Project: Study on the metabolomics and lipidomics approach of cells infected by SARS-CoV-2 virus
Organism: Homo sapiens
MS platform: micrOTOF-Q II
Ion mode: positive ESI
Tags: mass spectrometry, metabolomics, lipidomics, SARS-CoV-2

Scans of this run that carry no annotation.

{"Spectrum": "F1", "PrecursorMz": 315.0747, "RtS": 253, "data": {"110.058": 999,"272.057": 630,"289.049": 673}}

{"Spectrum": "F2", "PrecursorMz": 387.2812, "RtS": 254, "data": {"97.062": 999,"106.053": 202,"109.069": 606,"109.991": 149,"110.068": 808,"114.968": 393,"119.081": 393,"129.050": 383,"147.109": 691,"262.738": 159,"272.207": 510,"289.207": 531,"302.006": 489,"324.206": 191,"327.329": 191,"355.016": 149,"366.660": 191,"369.280": 234}}

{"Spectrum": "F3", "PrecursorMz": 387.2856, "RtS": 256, "data": {"97.054": 444,"98.057": 361,"109.061": 509,"121.031": 453,"123.080": 435,"132.095": 287,"145.114": 407,"253.198": 426,"271.210": 999,"289.214": 610,"290.211": 333,"331.793": 83,"342.186": 83,"347.014": 342,"363.045": 398}}

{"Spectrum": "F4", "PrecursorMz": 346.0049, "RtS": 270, "data": {"97.075": 300,"99.942": 130,"102.060": 120,"104.969": 80,"111.099": 260,"111.975": 120,"112.108": 415,"113.101": 250,"113.973": 205,"115.046": 140,"115.987": 152,"117.977": 90,"127.976": 122,"128.982": 115,"133.989": 115,"143.999": 102,"156.096": 95,"157.002": 75,"258.039": 407,"302.019": 999,"303.030": 357,"304.028": 117}}

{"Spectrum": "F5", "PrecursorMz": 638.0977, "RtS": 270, "data": {"113.105": 60,"114.053": 66,"132.059": 128,"293.100": 999,"294.103": 139,"295.094": 69,"347.017": 141}}

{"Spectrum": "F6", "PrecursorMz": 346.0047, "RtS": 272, "data": {"95.058": 118,"97.069": 260,"99.087": 162,"100.988": 104,"101.961": 152,"111.087": 165,"112.098": 999,"114.103": 106,"114.934": 63,"116.981": 73,"140.092": 93,"152.966": 89,"157.000": 85,"258.031": 341,"289.017": 53,"301.740": 41,"302.020": 819,"303.024": 260,"329.003": 43,"344.038": 79,"346.003": 173}}

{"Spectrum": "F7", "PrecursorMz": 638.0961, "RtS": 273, "data": {"132.067": 128,"293.095": 999,"294.122": 70,"347.011": 104}}

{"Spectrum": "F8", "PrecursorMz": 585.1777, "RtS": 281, "data": {"102.046": 43,"114.059": 49,"115.054": 55,"132.069": 186,"163.962": 49,"293.101": 999,"294.096": 193,"567.983": 42}}

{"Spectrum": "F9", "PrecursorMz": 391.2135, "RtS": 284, "data": {"110.071": 746,"111.077": 520,"126.049": 546,"136.076": 280,"149.029": 400,"300.173": 186,"334.143": 120,"355.690": 999,"356.072": 586,"357.093": 173,"357.219": 160,"359.249": 892,"360.240": 453,"371.197": 426,"374.213": 533,"389.290": 560}}

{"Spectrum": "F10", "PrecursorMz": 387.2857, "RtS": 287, "data": {"92.989": 158,"97.061": 999,"109.011": 100,"109.075": 341,"111.091": 233,"145.121": 108,"147.057": 366,"271.203": 424,"276.019": 200,"289.239": 408,"291.913": 225,"307.135": 308,"340.968": 416,"343.156": 275,"367.965": 117,"376.706": 150,"385.127": 175,"385.655": 108}}

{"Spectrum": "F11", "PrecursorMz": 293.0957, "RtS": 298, "data": {"88.030": 44,"101.040": 130,"102.050": 133,"114.052": 450,"115.048": 112,"132.065": 999,"133.066": 47,"149.025": 47,"160.060": 411}}

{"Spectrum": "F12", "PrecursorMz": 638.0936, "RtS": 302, "data": {"132.064": 119,"293.099": 999,"294.105": 143,"347.016": 97}}

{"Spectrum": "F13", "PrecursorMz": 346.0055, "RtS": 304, "data": {"84.956": 80,"95.056": 104,"97.069": 300,"100.077": 80,"109.997": 95,"110.102": 54,"111.092": 143,"112.095": 502,"113.104": 270,"116.931": 116,"116.986": 146,"119.844": 74,"145.982": 104,"256.017": 119,"258.021": 253,"260.021": 128,"284.025": 95,"300.016": 98,"302.027": 999,"303.024": 146,"304.018": 54,"305.015": 86}}

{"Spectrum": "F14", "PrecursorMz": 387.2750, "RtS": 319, "data": {"95.057": 271,"97.061": 277,"98.986": 271,"101.051": 516,"102.057": 277,"109.069": 696,"110.079": 297,"111.061": 316,"116.066": 690,"120.077": 999,"132.057": 309,"271.209": 413,"293.013": 264,"298.133": 264,"322.196": 367,"329.660": 303,"332.158": 335,"336.203": 271,"349.016": 374,"355.197": 528,"378.210": 342,"385.346": 277}}

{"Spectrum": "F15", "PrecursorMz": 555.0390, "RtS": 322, "data": {"97.007": 230,"101.069": 204,"112.023": 241,"125.002": 910,"126.007": 225,"130.963": 261,"137.017": 288,"140.012": 241,"277.057": 220,"278.049": 209,"293.090": 999,"295.161": 267,"324.057": 915,"331.204": 209,"344.201": 251,"346.010": 408,"361.178": 199,"425.944": 251,"438.227": 256,"480.259": 230,"489.977": 345,"530.984": 220}}

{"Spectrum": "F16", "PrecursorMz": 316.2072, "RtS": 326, "data": {"102.088": 713,"103.094": 55,"115.039": 31,"123.114": 41,"128.107": 33,"316.210": 999}}

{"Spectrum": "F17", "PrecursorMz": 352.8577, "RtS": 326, "data": {"82.904": 416,"95.050": 916,"110.079": 728,"112.103": 999,"121.078": 603,"140.081": 791,"153.896": 645,"251.818": 375,"264.175": 958,"265.044": 708,"269.245": 853,"285.187": 708,"307.007": 791,"309.824": 375,"332.209": 333,"334.313": 770,"335.109": 416,"347.084": 416}}

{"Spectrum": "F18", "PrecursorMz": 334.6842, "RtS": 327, "data": {"93.038": 71,"96.061": 75,"105.048": 68,"110.069": 999,"111.069": 53,"120.086": 45,"124.088": 75,"136.082": 73,"260.106": 53,"262.150": 50,"266.116": 50,"268.144": 78,"276.182": 152,"278.126": 59,"296.129": 603,"297.133": 65,"305.685": 59,"308.161": 176,"315.115": 50,"317.056": 99,"330.191": 51,"331.151": 57}}

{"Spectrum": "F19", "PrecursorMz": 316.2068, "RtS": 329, "data": {"102.088": 766,"103.089": 68,"128.104": 67,"316.211": 999}}

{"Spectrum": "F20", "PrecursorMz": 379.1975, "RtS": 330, "data": {"95.057": 88,"98.057": 149,"103.052": 113,"105.068": 162,"111.048": 90,"112.065": 113,"116.067": 999,"120.079": 640,"127.073": 103,"254.154": 155,"258.153": 82,"267.157": 84,"275.187": 99,"303.195": 90,"322.176": 94,"345.201": 103,"347.009": 97,"347.213": 94,"361.177": 185,"370.190": 199,"370.717": 178,"373.217": 113}}

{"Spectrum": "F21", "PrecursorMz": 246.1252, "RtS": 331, "data": {"94.060": 112,"104.047": 999,"105.049": 100,"204.118": 46,"228.115": 65}}

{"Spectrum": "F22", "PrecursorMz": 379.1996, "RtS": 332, "data": {"98.053": 179,"112.096": 139,"116.069": 999,"120.078": 470,"121.083": 141,"141.071": 83,"267.178": 145,"273.155": 105,"275.163": 81,"279.172": 98,"285.192": 137,"287.214": 83,"291.160": 81,"299.241": 111,"309.186": 120,"325.155": 81,"328.688": 81,"342.408": 85,"359.695": 105,"361.188": 117,"363.191": 81,"370.201": 201}}

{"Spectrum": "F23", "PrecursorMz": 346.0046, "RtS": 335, "data": {"89.934": 58,"96.928": 65,"97.071": 257,"99.089": 130,"111.089": 312,"112.097": 474,"113.958": 74,"115.982": 77,"116.987": 63,"128.979": 63,"132.978": 112,"145.003": 109,"186.090": 72,"258.036": 219,"259.035": 75,"276.039": 68,"301.016": 70,"302.022": 999,"303.042": 115,"324.030": 67,"327.085": 67,"327.194": 97}}

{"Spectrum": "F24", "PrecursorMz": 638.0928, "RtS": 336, "data": {"132.063": 106,"293.098": 999,"294.102": 134,"347.026": 50}}

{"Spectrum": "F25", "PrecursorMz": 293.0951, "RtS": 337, "data": {"86.052": 51,"101.039": 145,"102.051": 260,"103.047": 65,"104.068": 52,"114.053": 516,"132.061": 999,"160.057": 573,"293.093": 509}}

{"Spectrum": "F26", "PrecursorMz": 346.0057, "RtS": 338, "data": {"93.039": 90,"95.062": 146,"97.071": 317,"98.061": 100,"101.959": 70,"111.093": 193,"112.099": 622,"113.104": 102,"115.970": 108,"127.972": 74,"133.096": 78,"177.144": 80,"258.034": 283,"259.030": 130,"268.099": 94,"284.025": 86,"300.007": 98,"302.012": 999,"302.175": 84,"303.023": 219,"305.087": 78,"346.007": 211}}

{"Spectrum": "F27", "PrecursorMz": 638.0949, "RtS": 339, "data": {"132.059": 161,"160.058": 53,"293.099": 999,"294.101": 249,"295.115": 77,"347.013": 108}}

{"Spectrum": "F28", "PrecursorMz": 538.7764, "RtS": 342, "data": {"104.041": 411,"110.065": 364,"115.084": 611,"119.078": 541,"129.099": 353,"275.146": 317,"288.087": 599,"293.086": 411,"293.694": 623,"300.025": 529,"314.196": 658,"346.014": 388,"347.004": 411,"347.938": 376,"360.942": 376,"416.695": 353,"430.978": 364,"435.133": 411,"457.190": 317,"471.229": 423,"497.313": 999,"535.084": 341}}

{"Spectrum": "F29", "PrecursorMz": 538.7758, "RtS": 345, "data": {"99.083": 172,"110.070": 177,"125.067": 151,"129.099": 258,"134.070": 151,"175.084": 159,"290.143": 177,"293.091": 491,"302.011": 198,"326.074": 151,"332.163": 151,"334.095": 202,"339.654": 263,"346.009": 314,"347.008": 301,"362.139": 159,"379.174": 237,"405.112": 207,"438.263": 146,"452.080": 159,"492.036": 155,"538.779": 999}}

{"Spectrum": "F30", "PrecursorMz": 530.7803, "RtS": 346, "data": {"88.029": 400,"112.085": 360,"116.955": 320,"120.076": 999,"126.048": 340,"165.004": 419,"177.103": 460,"281.137": 370,"296.243": 360,"305.166": 330,"346.014": 569,"347.016": 739,"370.216": 400,"395.175": 350,"402.219": 939,"408.228": 460,"414.935": 340,"453.236": 509,"487.307": 450,"513.270": 390,"521.759": 569,"522.396": 419}}

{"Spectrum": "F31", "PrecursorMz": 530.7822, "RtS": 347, "data": {"100.081": 529,"103.055": 500,"110.067": 999,"112.086": 441,"116.082": 661,"155.075": 558,"167.121": 470,"232.122": 588,"302.021": 529,"329.182": 617,"347.206": 382,"352.165": 558,"419.219": 441,"421.957": 382,"431.241": 455,"437.030": 749,"442.673": 896,"489.921": 426,"502.777": 573,"508.204": 485,"521.799": 573,"522.245": 588}}

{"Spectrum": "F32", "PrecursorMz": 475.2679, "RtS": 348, "data": {"95.061": 76,"97.051": 87,"102.049": 99,"110.067": 89,"112.083": 97,"127.082": 89,"129.100": 91,"138.053": 83,"285.186": 103,"303.169": 99,"311.050": 74,"315.173": 74,"340.225": 80,"345.125": 95,"346.030": 132,"357.719": 999,"358.226": 196,"358.717": 194,"376.858": 85,"411.288": 85,"413.267": 89,"459.268": 235}}

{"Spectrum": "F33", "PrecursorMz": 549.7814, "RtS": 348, "data": {"102.973": 197,"110.068": 999,"112.091": 183,"130.061": 207,"262.101": 178,"264.198": 255,"281.085": 154,"296.146": 428,"302.076": 192,"315.067": 187,"325.141": 183,"338.122": 207,"346.007": 351,"347.050": 159,"355.173": 173,"388.960": 211,"402.979": 221,"453.187": 159,"466.917": 168,"480.224": 197,"547.594": 183,"548.204": 168}}

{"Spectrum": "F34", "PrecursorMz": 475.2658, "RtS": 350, "data": {"99.102": 95,"102.054": 445,"110.065": 114,"112.105": 107,"130.968": 86,"252.970": 110,"302.023": 204,"302.159": 112,"316.223": 86,"346.012": 209,"347.017": 91,"349.214": 110,"357.715": 999,"358.217": 384,"359.251": 158,"363.678": 112,"384.222": 76,"399.245": 84,"411.222": 89,"413.964": 124,"416.238": 76,"459.251": 232}}

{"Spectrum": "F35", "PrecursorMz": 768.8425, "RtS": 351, "data": {"115.077": 186,"120.084": 152,"289.124": 148,"316.096": 158,"333.099": 179,"338.099": 172,"340.013": 141,"359.121": 165,"391.151": 148,"428.127": 165,"433.939": 148,"445.249": 231,"469.276": 186,"511.185": 193,"556.106": 165,"643.984": 148,"645.347": 148,"675.856": 169,"701.155": 145,"758.411": 176,"759.838": 234,"768.838": 999}}

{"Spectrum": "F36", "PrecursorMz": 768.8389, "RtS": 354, "data": {"120.088": 163,"128.028": 134,"270.191": 117,"274.108": 263,"302.118": 137,"331.122": 235,"383.162": 132,"387.288": 268,"388.221": 158,"389.157": 134,"442.147": 146,"445.230": 371,"446.254": 137,"460.176": 266,"461.180": 125,"574.272": 151,"632.204": 199,"645.331": 223,"646.341": 137,"676.338": 151,"758.425": 182,"768.845": 999}}

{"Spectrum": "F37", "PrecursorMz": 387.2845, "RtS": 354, "data": {"98.065": 275,"102.034": 181,"105.071": 134,"109.055": 145,"110.071": 105,"111.039": 109,"140.075": 159,"253.201": 166,"265.994": 174,"271.216": 203,"272.246": 174,"273.047": 130,"280.033": 138,"305.875": 181,"311.021": 145,"341.266": 152,"352.170": 130,"355.029": 166,"369.208": 174,"371.035": 130,"371.229": 174,"387.287": 999}}

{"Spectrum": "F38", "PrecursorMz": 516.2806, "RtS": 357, "data": {"120.071": 217,"129.104": 999,"139.086": 521,"157.106": 297,"257.131": 232,"279.080": 311,"281.133": 232,"293.190": 261,"298.164": 348,"315.109": 253,"341.186": 297,"345.999": 217,"368.131": 290,"387.218": 463,"422.744": 282,"424.177": 275,"437.230": 333,"445.244": 369,"457.758": 290,"473.268": 847,"486.307": 282,"489.259": 232}}

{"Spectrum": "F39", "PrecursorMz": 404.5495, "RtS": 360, "data": {"93.039": 163,"94.058": 69,"110.070": 999,"116.064": 90,"120.045": 100,"146.062": 87,"251.129": 136,"268.120": 59,"271.174": 192,"274.165": 68,"288.201": 439,"289.205": 117,"306.166": 119,"315.155": 127,"324.139": 123,"328.151": 119,"331.147": 85,"338.694": 60,"385.176": 88,"386.124": 89,"401.288": 578,"402.293": 108}}

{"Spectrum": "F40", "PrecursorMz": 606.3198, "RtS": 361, "data": {"93.042": 209,"110.070": 682,"129.052": 152,"130.072": 155,"159.074": 143,"269.122": 143,"270.098": 120,"271.085": 133,"296.155": 152,"315.081": 999,"316.082": 441,"348.017": 127,"369.234": 159,"385.139": 130,"488.317": 184,"510.168": 124,"510.518": 127,"542.279": 152,"544.208": 143,"549.814": 447,"569.976": 152,"606.328": 983}}

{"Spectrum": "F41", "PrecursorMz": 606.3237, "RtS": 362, "data": {"102.051": 104,"108.045": 85,"110.068": 835,"131.056": 91,"159.105": 91,"274.974": 91,"280.100": 96,"293.103": 119,"296.149": 98,"304.104": 102,"313.123": 87,"315.080": 914,"369.009": 89,"514.981": 89,"534.074": 111,"550.307": 274,"551.756": 113,"552.260": 196,"552.798": 91,"567.256": 89,"604.586": 115,"606.325": 999}}

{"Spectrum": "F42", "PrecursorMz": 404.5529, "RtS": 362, "data": {"95.058": 75,"110.068": 999,"111.068": 107,"112.100": 76,"116.052": 44,"130.064": 95,"251.154": 71,"271.178": 130,"288.202": 506,"289.198": 119,"304.144": 81,"315.172": 67,"318.140": 58,"320.140": 46,"328.132": 87,"386.141": 42,"401.286": 421,"402.289": 158}}

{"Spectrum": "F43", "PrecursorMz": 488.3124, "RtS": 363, "data": {"102.051": 279,"103.026": 302,"110.064": 999,"264.294": 170,"272.167": 302,"290.101": 279,"304.158": 225,"312.158": 232,"315.949": 232,"330.108": 372,"341.995": 155,"346.009": 186,"382.938": 178,"394.866": 201,"399.855": 178,"419.246": 271,"428.241": 170,"437.943": 263,"456.200": 178,"470.275": 372,"473.129": 256,"473.255": 170}}

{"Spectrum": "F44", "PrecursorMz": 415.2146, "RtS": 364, "data": {"93.056": 326,"94.041": 340,"110.076": 919,"116.081": 268,"125.003": 376,"128.113": 297,"147.069": 348,"271.170": 637,"277.123": 290,"288.200": 999,"293.091": 275,"311.152": 275,"312.977": 376,"320.149": 369,"334.138": 333,"337.018": 275,"353.177": 456,"355.662": 326,"373.112": 304,"383.260": 297,"401.280": 492,"408.681": 319}}

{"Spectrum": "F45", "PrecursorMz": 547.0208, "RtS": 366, "data": {"110.060": 758,"253.077": 461,"263.096": 450,"293.065": 527,"294.095": 604,"305.159": 461,"322.145": 560,"324.058": 494,"355.683": 648,"367.211": 626,"394.221": 637,"409.209": 494,"412.222": 999,"419.238": 538,"421.163": 516,"434.428": 626,"457.671": 538,"460.250": 450,"465.902": 527,"493.369": 461,"500.244": 637,"506.451": 571}}

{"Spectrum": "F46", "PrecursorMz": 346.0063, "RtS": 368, "data": {"97.070": 407,"98.972": 65,"99.941": 73,"100.085": 83,"102.970": 65,"111.095": 130,"112.098": 522,"113.101": 53,"113.964": 43,"116.961": 66,"118.963": 76,"122.093": 55,"133.985": 95,"146.986": 80,"192.798": 65,"258.029": 183,"302.021": 999,"303.023": 371,"304.005": 66,"319.901": 42,"344.192": 214}}

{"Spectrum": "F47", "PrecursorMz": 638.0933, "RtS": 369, "data": {"132.060": 134,"293.098": 999,"294.097": 146,"295.104": 55,"347.023": 73}}

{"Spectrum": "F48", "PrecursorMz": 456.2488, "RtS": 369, "data": {"93.039": 318,"99.047": 341,"110.072": 899,"114.106": 426,"117.062": 364,"282.189": 372,"298.028": 341,"299.162": 472,"306.141": 434,"311.169": 380,"329.190": 294,"342.014": 380,"357.921": 387,"387.710": 472,"396.243": 356,"397.204": 604,"401.267": 294,"407.228": 426,"414.245": 333,"414.337": 349,"421.260": 999,"453.245": 565}}

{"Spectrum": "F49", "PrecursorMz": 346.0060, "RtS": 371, "data": {"95.049": 127,"97.070": 168,"98.080": 95,"105.067": 69,"109.078": 79,"111.108": 140,"112.101": 401,"113.121": 67,"117.967": 71,"128.961": 79,"130.963": 97,"133.984": 94,"140.976": 66,"145.004": 79,"145.987": 69,"217.004": 91,"258.028": 267,"301.062": 67,"302.021": 999,"303.015": 329,"305.026": 99,"344.206": 239}}

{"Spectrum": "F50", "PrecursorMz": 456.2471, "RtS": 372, "data": {"110.068": 999,"117.058": 127,"119.050": 196,"132.063": 165,"157.134": 158,"169.087": 190,"171.102": 148,"285.133": 169,"299.165": 234,"313.148": 176,"322.256": 241,"327.232": 155,"364.951": 138,"368.214": 141,"374.864": 148,"380.407": 148,"407.223": 169,"414.747": 176,"421.251": 255,"422.267": 220,"449.347": 155,"452.365": 141}}

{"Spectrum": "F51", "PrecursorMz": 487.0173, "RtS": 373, "data": {"110.070": 999,"111.099": 83,"115.058": 70,"129.095": 123,"131.079": 168,"324.715": 114,"338.179": 215,"339.229": 98,"341.188": 70,"375.215": 340,"380.155": 123,"386.238": 107,"399.391": 76,"416.912": 76,"419.147": 85,"437.182": 112,"451.276": 129,"451.420": 91,"464.827": 72,"467.778": 79,"472.242": 73,"474.273": 100}}

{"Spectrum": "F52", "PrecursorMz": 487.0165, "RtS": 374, "data": {"93.042": 125,"110.071": 999,"113.069": 140,"120.053": 105,"131.082": 265,"136.068": 185,"260.184": 203,"320.170": 121,"338.175": 364,"339.678": 107,"351.709": 120,"353.692": 105,"365.194": 145,"373.199": 132,"375.217": 198,"393.219": 156,"408.243": 143,"409.218": 134,"426.282": 218,"451.257": 290,"468.240": 132,"481.323": 265}}

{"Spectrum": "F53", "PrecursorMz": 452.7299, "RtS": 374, "data": {"93.060": 235,"98.052": 276,"104.041": 293,"112.084": 230,"114.086": 253,"120.081": 999,"209.165": 190,"263.134": 856,"264.133": 230,"279.141": 224,"288.185": 247,"313.687": 287,"320.068": 207,"339.031": 218,"350.156": 339,"353.014": 212,"361.176": 276,"371.139": 230,"408.288": 287,"410.304": 184,"450.167": 201,"450.276": 201}}

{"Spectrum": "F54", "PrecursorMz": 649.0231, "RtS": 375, "data": {"110.064": 999,"129.098": 717,"130.084": 350,"260.188": 361,"281.113": 310,"289.262": 254,"315.234": 305,"320.163": 406,"322.208": 305,"341.223": 293,"374.739": 271,"456.241": 344,"479.190": 293,"496.261": 395,"503.775": 254,"508.773": 254,"540.969": 237,"563.813": 254,"574.844": 288,"575.315": 248,"581.322": 293,"610.352": 277}}

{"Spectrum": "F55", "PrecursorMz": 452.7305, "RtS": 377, "data": {"99.040": 135,"101.078": 198,"104.898": 106,"112.086": 154,"120.075": 128,"125.067": 146,"185.085": 146,"261.122": 154,"263.142": 999,"323.234": 194,"347.195": 154,"350.184": 216,"355.015": 146,"362.173": 143,"369.928": 146,"370.695": 128,"390.204": 117,"391.180": 117,"393.131": 110,"406.419": 161,"442.217": 161,"443.715": 161}}

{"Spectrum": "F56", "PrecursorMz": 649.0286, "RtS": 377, "data": {"95.060": 285,"104.057": 357,"110.069": 999,"111.071": 321,"121.066": 509,"129.081": 291,"131.079": 702,"136.075": 515,"138.070": 266,"308.986": 291,"315.079": 345,"316.123": 315,"416.173": 291,"450.248": 369,"460.785": 291,"474.820": 375,"496.243": 345,"568.398": 291,"610.110": 345,"622.086": 309,"624.838": 272,"647.062": 279}}

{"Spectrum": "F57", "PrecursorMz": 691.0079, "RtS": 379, "data": {"110.071": 494,"127.046": 381,"144.085": 381,"265.123": 422,"288.954": 443,"293.094": 463,"307.090": 443,"313.205": 525,"315.072": 381,"315.203": 463,"325.062": 536,"325.193": 453,"346.020": 546,"372.149": 494,"419.247": 422,"490.005": 391,"534.314": 412,"601.019": 381,"603.027": 999,"603.194": 402,"647.035": 433,"649.020": 556}}

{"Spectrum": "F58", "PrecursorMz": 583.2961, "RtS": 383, "data": {"102.052": 210,"110.072": 610,"114.078": 165,"115.083": 157,"127.167": 206,"132.065": 393,"293.095": 999,"294.099": 389,"302.009": 165,"303.018": 161,"307.204": 236,"346.019": 281,"367.983": 292,"368.171": 161,"375.204": 168,"386.069": 165,"414.111": 206,"424.165": 195,"441.189": 180,"464.226": 157,"492.949": 172,"568.067": 195}}

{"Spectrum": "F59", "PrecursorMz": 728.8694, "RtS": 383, "data": {"99.050": 147,"101.071": 173,"110.074": 999,"120.078": 206,"136.087": 155,"297.172": 195,"302.016": 310,"304.165": 214,"315.069": 195,"338.057": 184,"352.894": 166,"369.009": 406,"384.132": 155,"426.212": 188,"426.322": 151,"549.251": 151,"649.521": 147,"674.847": 195,"677.458": 151,"712.997": 291,"724.244": 247,"728.876": 306}}

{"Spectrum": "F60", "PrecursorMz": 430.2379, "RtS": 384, "data": {"98.064": 87,"99.041": 87,"114.955": 31,"115.027": 92,"117.056": 102,"122.027": 49,"123.120": 77,"256.149": 23,"289.218": 151,"299.991": 23,"304.229": 38,"326.164": 79,"331.029": 85,"331.189": 87,"335.408": 46,"387.279": 125,"398.745": 49,"414.117": 31,"414.353": 100,"415.066": 67,"427.936": 56,"430.237": 999}}

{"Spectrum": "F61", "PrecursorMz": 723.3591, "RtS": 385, "data": {"110.071": 999,"126.052": 253,"130.066": 294,"185.131": 270,"258.019": 306,"285.066": 482,"315.073": 523,"346.017": 588,"367.238": 582,"395.656": 329,"396.032": 276,"399.033": 264,"402.219": 300,"409.193": 347,"549.308": 276,"587.258": 259,"592.324": 270,"647.032": 776,"686.986": 259,"691.015": 911,"692.007": 376,"708.864": 311}}

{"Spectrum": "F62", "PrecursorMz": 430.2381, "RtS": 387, "data": {"99.037": 258,"100.041": 197,"101.022": 114,"102.097": 185,"115.032": 116,"116.963": 33,"121.070": 101,"123.137": 86,"126.041": 73,"274.183": 56,"289.059": 61,"298.176": 99,"300.191": 99,"316.021": 58,"316.097": 94,"317.060": 106,"327.203": 104,"334.180": 76,"349.066": 131,"353.010": 89,"373.441": 109,"430.234": 999}}

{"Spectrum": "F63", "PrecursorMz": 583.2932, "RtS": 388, "data": {"93.040": 99,"99.084": 113,"102.047": 216,"108.055": 117,"110.074": 198,"128.069": 94,"137.109": 140,"160.061": 115,"187.068": 117,"249.095": 94,"270.111": 92,"271.841": 92,"280.140": 101,"290.176": 106,"293.093": 999,"335.182": 92,"401.199": 92,"431.726": 136,"521.827": 92,"525.807": 101,"547.215": 104,"568.761": 122}}
